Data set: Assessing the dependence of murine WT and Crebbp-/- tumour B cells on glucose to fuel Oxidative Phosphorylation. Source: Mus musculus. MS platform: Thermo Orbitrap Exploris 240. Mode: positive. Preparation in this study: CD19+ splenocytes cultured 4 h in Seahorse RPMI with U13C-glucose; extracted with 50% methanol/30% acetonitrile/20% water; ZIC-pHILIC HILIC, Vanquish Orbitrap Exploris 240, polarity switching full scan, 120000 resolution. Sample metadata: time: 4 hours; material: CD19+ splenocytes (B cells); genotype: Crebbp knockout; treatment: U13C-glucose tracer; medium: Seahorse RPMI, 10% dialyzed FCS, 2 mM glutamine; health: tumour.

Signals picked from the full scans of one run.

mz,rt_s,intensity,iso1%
255.232,372,7.0e4,-
503.124,372,1.9e5,-
143.082,372,6.4e4,-
209.154,372,6.1e4,-
486.281,372,5.7e4,-
656.253,373,4.4e5,-
129.066,373,1.1e5,-
277.199,373,7.2e4,-
279.159,373,6.5e4,-
505.120,373,6.3e4,-
349.994,373,5.9e4,-
838.204,373,5.6e4,-
339.170,374,7.3e4,-
308.197,374,6.0e4,-
181.122,374,5.9e4,-
213.185,374,5.4e4,-
315.159,375,5.3e5,12
323.175,375,3.2e5,11
294.033,375,1.2e5,-
170.092,375,6.4e4,-
425.363,375,5.7e4,-
146.081,376,4.6e5,-
292.036,376,2.6e5,-
714.029,376,6.6e4,-
149.060,376,6.4e4,-
229.122,377,1.3e5,-
720.020,377,9.9e4,-
368.600,377,7.4e4,-
871.152,377,5.9e4,-
212.101,378,9.4e5,-
212.089,378,8.6e5,-
212.090,378,7.5e5,-
213.123,378,4.9e5,-
222.113,378,3.2e5,-
168.069,378,2.5e5,-
212.053,378,1.7e5,-
212.138,378,1.4e5,-
474.144,378,1.2e5,-
335.128,378,9.2e4,-
388.342,378,8.3e4,-
185.128,378,8.2e4,-
337.125,378,8.0e4,-
183.102,378,6.8e4,-
245.113,378,5.8e4,-
760.585,378,5.5e4,-
329.280,378,5.4e4,-
613.246,378,5.4e4,-
165.055,379,3.7e5,-
343.006,379,7.0e4,-
193.095,381,1.1e5,-
316.069,381,6.3e4,-
80.037,381,5.5e4,-
393.169,382,1.6e5,-
186.124,383,7.7e5,-
333.169,383,7.1e5,13
212.078,383,1.0e5,-
212.116,383,6.3e4,-
123.044,383,6.2e4,-
179.064,383,6.0e4,-
136.076,383,1.8e5,-
123.100,383,6.1e4,-
147.044,383,5.6e4,-
194.085,384,1.1e6,-
212.089,384,7.4e5,-
165.055,384,6.5e5,15
226.045,384,6.7e4,-
236.128,385,5.6e4,-
164.143,386,4.8e5,-
212.106,386,1.5e5,-
103.087,386,1.5e5,-
85.076,386,1.1e5,-
192.159,387,6.4e4,-
162.107,388,3.2e5,-
162.105,388,1.8e5,-
79.230,389,2.5e5,-
182.190,389,6.9e4,-
162.096,389,6.3e4,-
878.068,389,5.5e4,-
212.089,390,5.7e5,-
79.008,390,2.4e5,-
79.452,390,2.3e5,-
608.059,390,1.3e5,-
118.123,390,8.6e4,-
85.029,390,6.3e4,-
161.137,391,7.9e5,10
103.039,391,6.6e5,-
146.118,391,5.7e5,-
163.110,391,3.5e5,-
102.091,391,2.0e5,-
213.101,391,1.9e5,-
786.165,391,1.4e5,31
364.552,391,6.5e4,-
144.102,391,5.5e4,-
198.089,393,4.2e5,-
162.118,393,3.0e5,18
445.055,393,2.5e5,-
874.074,393,2.1e5,-
473.554,393,1.0e5,-
871.078,393,1.0e5,-
162.102,393,9.9e4,-
162.122,393,9.8e4,-
549.065,393,7.8e4,-
162.124,393,7.4e4,-
870.080,393,7.1e4,-
199.097,393,5.7e4,-
714.565,393,5.7e4,-
397.045,393,5.3e4,-
606.062,394,1.8e5,-
417.555,394,1.3e5,-
395.048,394,1.3e5,-
420.551,394,1.2e5,-
160.129,394,1.1e5,-
603.066,394,1.1e5,-
162.085,394,8.4e4,-
313.546,394,8.1e4,-
366.549,394,6.5e4,-
212.139,394,6.1e4,-
393.051,395,2.2e5,-
341.045,395,9.1e4,-
471.557,395,7.3e4,-
230.047,395,5.4e4,-
446.054,395,6.3e5,36
444.057,395,4.7e5,-
122.097,395,4.6e5,-
551.062,395,2.9e5,-
605.063,395,2.3e5,-
289.041,395,2.2e5,-
497.060,395,2.2e5,-
79.674,395,2.1e5,-
873.076,395,1.6e5,-
664.058,395,1.3e5,-
421.549,395,9.4e4,-
232.044,395,9.3e4,-
495.063,395,8.3e4,-
553.558,395,5.4e4,-
285.047,396,1.1e6,-
336.053,396,9.5e5,-
707.076,396,9.0e5,8
342.044,396,7.7e5,-
283.050,396,6.7e5,-
287.044,396,6.4e5,-
721.056,396,6.1e5,-
79.230,396,4.6e5,-
79.008,396,3.9e5,-
554.057,396,3.7e5,55
79.452,396,3.6e5,-
660.064,396,3.1e5,-
499.057,396,3.0e5,-
101.060,396,2.5e5,-
658.067,396,2.3e5,-
391.054,396,2.3e5,-
419.552,396,2.1e5,-
418.553,396,2.0e5,-
875.072,396,1.9e5,76
78.786,396,1.9e5,-
723.053,396,1.7e5,-
344.042,396,1.7e5,-
872.077,396,1.6e5,-
609.057,396,1.4e5,38
311.549,396,1.2e5,-
656.070,396,1.2e5,-
79.896,396,8.6e4,-
337.051,396,8.2e4,-
365.550,396,7.6e4,-
367.548,396,5.5e4,-
716.061,397,5.0e5,-
181.038,397,4.9e5,-
552.060,397,4.4e5,-
553.059,397,3.8e5,-
607.060,397,2.9e5,-
501.054,397,2.4e5,-
339.048,397,2.1e5,-
662.061,397,2.0e5,-
442.060,397,1.4e5,-
503.052,397,1.1e5,-
312.547,397,1.0e5,-
218.033,397,9.1e4,-
389.057,397,8.0e4,-
443.058,397,7.7e4,-
472.555,397,7.0e4,-
310.550,397,5.6e4,-
666.055,397,5.3e4,-
550.063,398,1.7e5,-
450.048,398,1.4e5,-
604.065,398,1.1e5,-
416.557,398,9.1e4,-
183.035,398,6.3e4,-
151.131,398,5.6e4,-
166.053,401,3.6e5,-
192.138,402,2.1e5,-
720.020,402,1.5e5,-
716.026,402,1.2e5,-
229.122,402,1.2e5,-
128.071,402,9.8e4,-
722.017,402,7.6e4,-
871.151,402,5.6e4,-
337.125,402,5.4e4,-
212.088,403,6.9e5,-
718.023,403,1.7e5,-
434.039,403,1.2e5,-
